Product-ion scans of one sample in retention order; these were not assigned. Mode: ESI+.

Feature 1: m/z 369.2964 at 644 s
369.2943 (100%)
366.8767 (9%)
336.8824 (8%)
336.2260 (9%)
322.9290 (8%)
317.2001 (11%)
301.3381 (7%)
301.1760 (8%)
270.9786 (10%)
267.1346 (7%)
241.0473 (7%)
229.9236 (10%)
224.8164 (8%)
222.0680 (9%)
210.0778 (7%)
209.1540 (8%)
198.0061 (8%)
186.9706 (8%)
156.9579 (8%)
144.1083 (7%)
128.9883 (8%)
124.9990 (8%)

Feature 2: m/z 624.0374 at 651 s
622.0348 (100%)
540.0087 (11%)
477.9930 (5%)

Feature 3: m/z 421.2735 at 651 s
321.1341 (20%)
261.0686 (13%)
260.1303 (11%)
242.0350 (11%)
229.2029 (11%)
220.0337 (12%)
217.0229 (13%)
215.0098 (18%)
197.0134 (13%)
189.0136 (12%)
174.9904 (17%)
173.1371 (13%)
167.0015 (13%)
159.1158 (12%)
156.9997 (11%)
155.0107 (100%)
135.1223 (11%)
131.0016 (16%)
124.1260 (10%)
123.1205 (18%)
109.1017 (15%)
98.9859 (41%)

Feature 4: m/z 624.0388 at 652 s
622.0345 (100%)
540.0097 (12%)
477.9930 (4%)

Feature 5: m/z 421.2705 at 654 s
382.1746 (14%)
354.2068 (12%)
349.2444 (12%)
319.1964 (11%)
275.0940 (12%)
215.1819 (12%)
207.0235 (11%)
200.9990 (11%)
200.0054 (15%)
193.0203 (14%)
183.0072 (12%)
170.9937 (12%)
169.0210 (17%)
159.0767 (11%)
157.0130 (13%)
155.0097 (100%)
151.1516 (12%)
150.0285 (11%)
145.1026 (11%)
144.9997 (12%)
140.9828 (19%)
98.9846 (36%)

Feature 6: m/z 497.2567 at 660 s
497.2581 (100%)
466.2324 (14%)
465.2314 (58%)
441.2084 (7%)
401.1948 (6%)
329.2389 (7%)
285.7295 (6%)
253.0511 (6%)
213.9981 (6%)
212.9851 (12%)
209.0121 (9%)
206.1619 (6%)
185.0768 (6%)
184.0712 (21%)
183.8242 (6%)
169.1246 (7%)
156.9606 (70%)
144.0237 (8%)
142.9347 (7%)
128.0567 (6%)
124.9368 (8%)
109.0978 (7%)

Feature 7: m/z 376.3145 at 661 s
376.3151 (100%)
352.1741 (8%)
351.1537 (7%)
336.1639 (9%)
335.1673 (19%)
334.1649 (8%)
333.1482 (11%)
328.1447 (7%)
283.1146 (11%)
239.0610 (6%)
238.0620 (11%)
205.0198 (6%)
189.0022 (7%)
185.0038 (7%)
182.9952 (8%)
174.9892 (11%)
159.0112 (8%)
156.9859 (7%)
156.9783 (10%)
130.0098 (6%)
129.9689 (8%)
129.1070 (6%)

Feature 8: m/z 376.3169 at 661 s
376.3163 (100%)
335.1671 (9%)
334.1684 (20%)
333.1482 (11%)
281.0902 (5%)
265.0721 (6%)
225.0460 (5%)
215.0461 (7%)
203.0170 (6%)
189.0052 (6%)
187.0103 (6%)
177.8753 (5%)
175.9998 (5%)
174.9865 (7%)
170.9936 (11%)
167.0134 (6%)
165.0278 (5%)
156.0203 (5%)
153.0182 (7%)
152.9943 (7%)
98.9843 (7%)
76.0984 (5%)

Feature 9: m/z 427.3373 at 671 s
427.3383 (100%)
369.2144 (8%)
367.2348 (7%)
348.2058 (8%)
340.8086 (9%)
300.0628 (7%)
299.7943 (7%)
285.0971 (7%)
281.8542 (7%)
269.1885 (8%)
186.9936 (8%)
174.9895 (7%)
169.0267 (9%)
158.9965 (8%)
158.1180 (7%)
153.0208 (8%)
149.0270 (8%)
147.1146 (8%)
112.9988 (8%)
101.0618 (8%)
99.9736 (8%)
98.9626 (9%)

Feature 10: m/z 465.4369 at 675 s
431.8539 (11%)
355.3265 (16%)
347.0004 (11%)
325.9831 (12%)
305.7605 (14%)
294.3178 (13%)
293.3145 (12%)
246.8872 (12%)
227.2122 (27%)
211.1894 (20%)
210.1844 (100%)
209.0907 (13%)
204.9324 (11%)
185.1107 (11%)
177.1233 (14%)
175.0106 (12%)
174.0443 (12%)
169.0242 (31%)
155.0101 (12%)
137.9967 (13%)
124.0164 (13%)
113.0002 (15%)

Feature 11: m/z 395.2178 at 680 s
331.1759 (30%)
315.1632 (25%)
313.1678 (31%)
203.0206 (28%)
199.0270 (28%)
189.0047 (62%)
187.0261 (24%)
186.9815 (34%)
185.0112 (61%)
184.9857 (71%)
181.0526 (25%)
174.9895 (100%)
173.0097 (62%)
170.9960 (72%)
167.0367 (27%)
158.9944 (45%)
158.9729 (24%)
156.9785 (42%)
145.0141 (30%)
143.0018 (48%)
140.9928 (25%)
116.9733 (26%)

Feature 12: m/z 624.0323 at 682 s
622.0294 (100%)
558.0150 (4%)
540.0056 (12%)
477.9877 (5%)

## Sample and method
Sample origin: Homo sapiens
Acquired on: maXis
Study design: Human gastrointestinal mucosal biopsies and stool were profiled by untargeted LC-MS metabolomics. Aqueous and organic extraction fractions were measured separately.
This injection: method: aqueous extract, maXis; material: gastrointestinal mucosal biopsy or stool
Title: Human dataset
